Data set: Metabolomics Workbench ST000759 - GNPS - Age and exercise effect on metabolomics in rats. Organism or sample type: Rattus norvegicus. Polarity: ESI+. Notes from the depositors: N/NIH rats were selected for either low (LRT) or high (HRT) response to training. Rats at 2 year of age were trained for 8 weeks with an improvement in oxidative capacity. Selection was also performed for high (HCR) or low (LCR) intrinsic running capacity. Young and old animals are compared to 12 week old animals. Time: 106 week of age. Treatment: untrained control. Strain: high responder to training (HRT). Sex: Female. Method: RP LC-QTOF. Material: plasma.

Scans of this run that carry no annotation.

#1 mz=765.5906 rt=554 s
Tall:
765.592 680.617
Short:
703.607 683.622 664.640 660.660 580.540 102.128 88.113

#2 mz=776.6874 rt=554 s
Tall:
776.683
Medium:
640.621
Short:
759.708 716.588 716.554 716.464 680.606 675.652 591.337 360.343 184.074 118.973 118.090 88.114

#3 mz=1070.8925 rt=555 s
Tall:
1070.887 680.617 413.264

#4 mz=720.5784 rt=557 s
Tall:
579.534 369.351
Medium:
703.563
Short:
703.533 685.649 685.570 383.361 381.362 335.217 317.204 259.242 215.183 184.073 147.117

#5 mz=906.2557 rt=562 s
Tall:
906.253
Medium:
429.085 355.068
Short:
889.224 503.099 415.035 400.984 341.017 295.102 281.050 266.999 221.083 207.031 147.066

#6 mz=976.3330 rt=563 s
Tall:
976.326
Medium:
911.487 88.113
Short:
923.510 918.706 916.645 916.506 916.470 916.410 894.705 891.563 891.546 833.589

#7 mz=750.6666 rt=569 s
Tall:
750.667 88.113
Medium:
577.518
Short:
715.638 563.506 495.449 493.419 477.390 451.374

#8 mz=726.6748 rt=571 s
Tall:
509.451 495.435 481.425 467.407
Medium:
691.650 585.507 579.533 537.489 537.465 523.450 509.467 453.399 453.363 88.114

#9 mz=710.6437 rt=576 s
Tall:
710.642 413.376
Medium:
395.367
Short:
693.611 692.666 675.601 521.455 341.314 263.232 245.224 241.193

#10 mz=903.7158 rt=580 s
Tall:
886.710 868.770 821.661
Medium:
843.620 816.681 649.525 648.522 613.888 603.546 602.514 597.784 590.530 558.468 558.451

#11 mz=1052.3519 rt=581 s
Tall:
902.192 88.114
Medium:
992.426

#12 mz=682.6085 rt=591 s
Tall:
682.609 369.351
Medium:
665.456 367.336
Short:
622.324 385.342 297.241 259.242 243.214 215.184 189.165 161.131 147.119 135.119

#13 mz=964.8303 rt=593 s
Tall:
964.824
Medium:
88.114
Short:
961.807 947.755 649.504 88.079

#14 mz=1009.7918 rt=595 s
Tall:
1009.785
Medium:
951.722 949.718 924.698
Short:
965.713 929.670 927.717 905.648 875.678 866.647 851.678 663.497 635.505 59.063

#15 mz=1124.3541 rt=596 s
Tall:
1124.363
Medium:
88.115
Short:
923.689 900.683 899.701 851.678 850.708

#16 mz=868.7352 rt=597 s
Tall:
868.730
Medium:
595.467 549.484 523.468
Short:
851.704 623.499 603.531 601.514 597.484 569.455 547.467 313.272 311.238 285.224

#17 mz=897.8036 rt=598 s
Tall:
880.738 600.502 599.499 577.506
Medium:
624.492 623.488 602.518 598.488 578.509 576.501 575.498
Short:
862.725 601.513 597.483

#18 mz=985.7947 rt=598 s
Tall:
985.787 900.708
Short:
968.772 941.714 927.718 925.738 925.707 903.720 899.708 650.502 639.472 59.063

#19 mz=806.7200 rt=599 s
Tall:
806.716
Medium:
561.483 549.484 547.468 533.452 509.453
Short:
577.516 575.496 563.496 535.465 523.469 521.452 507.438 184.073

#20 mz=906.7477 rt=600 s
Tall:
906.746
Medium:
602.583 561.483
Short:
889.711 888.807 649.524 623.495 621.486 609.483 585.478 575.499 549.482 339.287 264.268

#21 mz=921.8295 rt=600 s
Tall:
904.740 624.502 602.518 601.515 576.503
Medium:
648.503 623.500 622.487 621.484 600.503 599.498 575.500
Short:
339.288 337.273

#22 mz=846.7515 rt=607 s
Tall:
846.746 601.514 575.498 573.482 549.483 547.467
Medium:
829.721
Short:
844.049 811.711 577.514 551.502 313.274 263.237 237.221

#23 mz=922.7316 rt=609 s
Tall:
905.752 649.513 625.514 601.515 575.498
Medium:
651.531 623.499 603.530 577.515 313.257
Short:
919.830 887.742 337.273 295.241

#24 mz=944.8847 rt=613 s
Tall:
88.113
Medium:
89.116
Short:
927.752 878.714 599.497 102.128

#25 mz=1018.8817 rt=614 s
Tall:
1018.871
Medium:
88.113
Short:
1001.779 1001.707 905.746 649.525 114.067

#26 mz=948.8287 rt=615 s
Tall:
649.516 603.531
Medium:
931.770 601.517
Short:
675.533 651.533 647.499 629.547 627.531 625.515 575.499 339.289 311.237 293.226

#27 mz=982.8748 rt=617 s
Tall:
982.868
Medium:
102.129
Short:
965.726 100.113 88.113

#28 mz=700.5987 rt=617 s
Tall:
700.596 381.349
Short:
683.589 602.514 383.369 379.333 369.352 297.256 257.225 215.178 161.133 149.131

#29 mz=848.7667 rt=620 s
Tall:
848.763 577.514 575.499 551.499 549.483
Medium:
831.740 603.531
Short:
846.056 813.727 547.470 313.273 265.253 263.237 239.237

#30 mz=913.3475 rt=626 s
Tall:
611.877 610.870 609.863 608.857
Medium:
613.887 612.882
Short:
607.851
